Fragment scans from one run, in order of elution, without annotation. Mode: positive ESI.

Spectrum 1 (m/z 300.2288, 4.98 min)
strong (>30%): 298.2168 300.2330
medium (5-30%): 159.0672 172.0752 184.0754 185.0837 186.0893
weak (<5%): 160.0732 168.0801 173.0822 175.0635 198.0923

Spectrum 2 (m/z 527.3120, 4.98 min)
strong (>30%): 211.1293 357.1861 381.2625 527.3193
medium (5-30%): 169.0591 169.1337 183.1002 184.0727 187.0557 212.1317 260.1712 287.1142 382.2620 457.0260

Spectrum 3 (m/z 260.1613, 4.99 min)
strong (>30%): 175.0607 260.1650
medium (5-30%): 146.0604 147.0676 158.0638 176.0672 186.0639 188.0688 189.0757
weak (<5%): 162.0636 195.1482 202.0828 214.1180 258.1523

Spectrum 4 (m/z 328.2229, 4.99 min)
strong (>30%): 159.0690 160.0764 172.0738 175.0610 328.2261
medium (5-30%): 158.0601 162.0541 176.0718 183.0624 188.0733 199.0968 200.1056 202.0889 312.1962

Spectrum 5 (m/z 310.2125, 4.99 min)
strong (>30%): 159.0650 172.0758 175.0645 184.0757 188.0675 310.2141
medium (5-30%): 173.0775 174.0481 185.0833 186.0856 196.0771 210.0931 227.0947 245.1092

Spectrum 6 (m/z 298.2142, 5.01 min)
strong (>30%): 184.0759 298.2179
medium (5-30%): 159.0683 168.0804 172.0750 185.0824 186.0889
weak (<5%): 160.0708 173.0792 198.0907

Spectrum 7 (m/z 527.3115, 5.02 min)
strong (>30%): 211.1299 357.1870 381.2587 527.3171
medium (5-30%): 169.0484 187.0536 212.1358 213.1303 245.1072 253.1325 358.1880 373.2273 382.2629 416.2533

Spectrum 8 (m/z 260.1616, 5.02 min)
strong (>30%): 147.0661 175.0605
medium (5-30%): 82.0705 146.0626 146.9972 174.0497 176.0675 186.0577 187.0944 188.0721 189.0788 200.0741 210.0613 246.1033

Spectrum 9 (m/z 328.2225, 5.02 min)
strong (>30%): 172.0751 326.2504
medium (5-30%): 120.0382 132.0719 145.0562 158.0557 159.0612 173.0751 184.0639 185.0652 198.1001 202.0828 212.1451 214.1179

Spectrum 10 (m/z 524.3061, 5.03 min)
strong (>30%): 153.1252 211.1292 300.2306 357.1900 381.2588
medium (5-30%): 169.0389 189.0086 203.0171 221.1093 263.1271 281.1544 298.2171 303.0847 433.2607

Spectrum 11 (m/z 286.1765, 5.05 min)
strong (>30%): 175.0629 186.0553
medium (5-30%): 146.0573 147.0659 174.0562 176.0684 187.0586 188.0690 189.0749 190.0772 200.0688 201.0813 202.0852 284.3269

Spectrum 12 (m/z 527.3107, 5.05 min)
strong (>30%): 211.1302 357.1882 381.2585
medium (5-30%): 85.0302 169.0516 187.0567 212.1350 245.0323 269.1091 358.1924 382.2680 383.2640 415.2387 501.4575

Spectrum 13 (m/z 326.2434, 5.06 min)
strong (>30%): 172.0743 198.0920 324.2324
medium (5-30%): 159.0674 160.0757 168.0827 173.0807 183.0696 184.0753 185.0831 186.0893 199.0970 210.0914 212.1089

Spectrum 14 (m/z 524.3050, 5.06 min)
strong (>30%): 211.1321 305.1243 357.1884 381.2616 415.2423
medium (5-30%): 153.1291 201.0061 245.0352 245.1118 300.2371 329.1220 382.2555 391.1626 433.2479

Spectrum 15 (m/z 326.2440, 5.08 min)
strong (>30%): 172.0753 326.2487
medium (5-30%): 159.0669 184.0755 186.0913 198.0914 199.0982 324.2327
weak (<5%): 160.0768 173.0822 174.0859 183.0681 185.0810 200.1031

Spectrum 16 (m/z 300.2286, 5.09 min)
strong (>30%): 298.2178 300.2330
medium (5-30%): 159.0681 172.0760 173.0767 184.0758 185.0817 298.3495
weak (<5%): 160.0750 168.0753 175.0586 186.0618 198.0932 285.1700

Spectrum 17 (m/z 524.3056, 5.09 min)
strong (>30%): 153.1271 211.1286 357.1877 381.2584
medium (5-30%): 135.1146 151.0513 245.0271 245.1044 263.1192 269.1037 287.1155 373.1624 379.2429 409.1735

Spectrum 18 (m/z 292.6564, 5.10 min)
strong (>30%): 227.0956 245.1051
medium (5-30%): 157.0158 171.0325 172.0727 177.0582 179.0176 195.0503 203.0990 209.0916 249.0924 263.1189 267.1127 290.1971

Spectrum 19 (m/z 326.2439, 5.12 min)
strong (>30%): 172.0757 324.2326 326.2485
medium (5-30%): 159.0678 173.0802 184.0770 185.0806 198.0905 200.1034
weak (<5%): 160.0750 186.0885 190.0340 199.1025 256.1763

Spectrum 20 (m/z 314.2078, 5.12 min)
strong (>30%): 159.0682 174.0547 175.0616 188.0695 245.1049
medium (5-30%): 85.0302 146.0591 189.0750 202.0834 203.0908 221.1065 227.0938 263.1089 312.2007

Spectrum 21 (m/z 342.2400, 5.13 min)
strong (>30%): 342.2438
medium (5-30%): 153.1265 159.0682 160.0688 172.0761 175.0618 176.0695 184.0728 196.0730 199.0975 200.1084 244.1307 324.2332 340.2268

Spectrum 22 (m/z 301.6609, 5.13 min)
strong (>30%): 159.0638 172.0747 175.0645 299.2161
medium (5-30%): 160.0697 174.0500 184.0728 185.0986 186.0624 188.0670 199.0863 226.1177 245.1146 263.1273

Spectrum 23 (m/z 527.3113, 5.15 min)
strong (>30%): 211.1306 357.1887 381.2614
medium (5-30%): 85.0293 116.9852 173.0131 187.0545 203.0937 212.1267 263.0384 263.1199 329.1183 358.1914 382.2642

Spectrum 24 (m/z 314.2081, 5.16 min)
strong (>30%): 170.0989 175.0630 188.0713 245.1045 246.1124 263.1150
medium (5-30%): 146.0581 159.0700 172.0744 186.0553 207.0524 221.1027 227.0919 312.2065

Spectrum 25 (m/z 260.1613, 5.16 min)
strong (>30%): 175.0636 260.1643
medium (5-30%): 146.0595 147.0688 148.0813 172.0811 176.0716 186.0548 188.0680 189.0614 200.1034 258.1504
weak (<5%): 163.0633 184.0814

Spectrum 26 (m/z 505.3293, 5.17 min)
strong (>30%): 135.1158 153.1273 171.1378
medium (5-30%): 97.0639 154.1335 172.1381
weak (<5%): 69.0669 107.0838 111.1113 136.1172

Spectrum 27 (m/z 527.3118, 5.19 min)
strong (>30%): 211.1318 357.1888 381.2619 527.3142
medium (5-30%): 169.0438 187.0569 212.1361 305.1372 329.1367 358.1932 382.2508 391.1578
weak (<5%): 85.0303 98.9719

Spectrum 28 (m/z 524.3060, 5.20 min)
strong (>30%): 211.1301 357.1893 381.2588
medium (5-30%): 153.1255 169.0510 171.1360 185.0089 187.0547 203.0242 203.0992 287.1217 329.1491 331.1374 433.2361

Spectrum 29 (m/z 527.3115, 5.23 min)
strong (>30%): 211.1297 357.1913 381.2602 527.3184
medium (5-30%): 187.0587 263.0449 317.1290 358.1933 382.2646 415.2404
weak (<5%): 203.1046 245.1025 331.1491 383.2645

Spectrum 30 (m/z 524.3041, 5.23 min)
strong (>30%): 211.1313 357.1869 381.2577
medium (5-30%): 71.0464 153.1213 154.1325 171.1377 203.0211 227.0918 245.0350 269.2529 287.1169 382.2808 391.1646

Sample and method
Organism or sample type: Pseudomonas aeruginosa
Mass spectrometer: microTOF LC
Study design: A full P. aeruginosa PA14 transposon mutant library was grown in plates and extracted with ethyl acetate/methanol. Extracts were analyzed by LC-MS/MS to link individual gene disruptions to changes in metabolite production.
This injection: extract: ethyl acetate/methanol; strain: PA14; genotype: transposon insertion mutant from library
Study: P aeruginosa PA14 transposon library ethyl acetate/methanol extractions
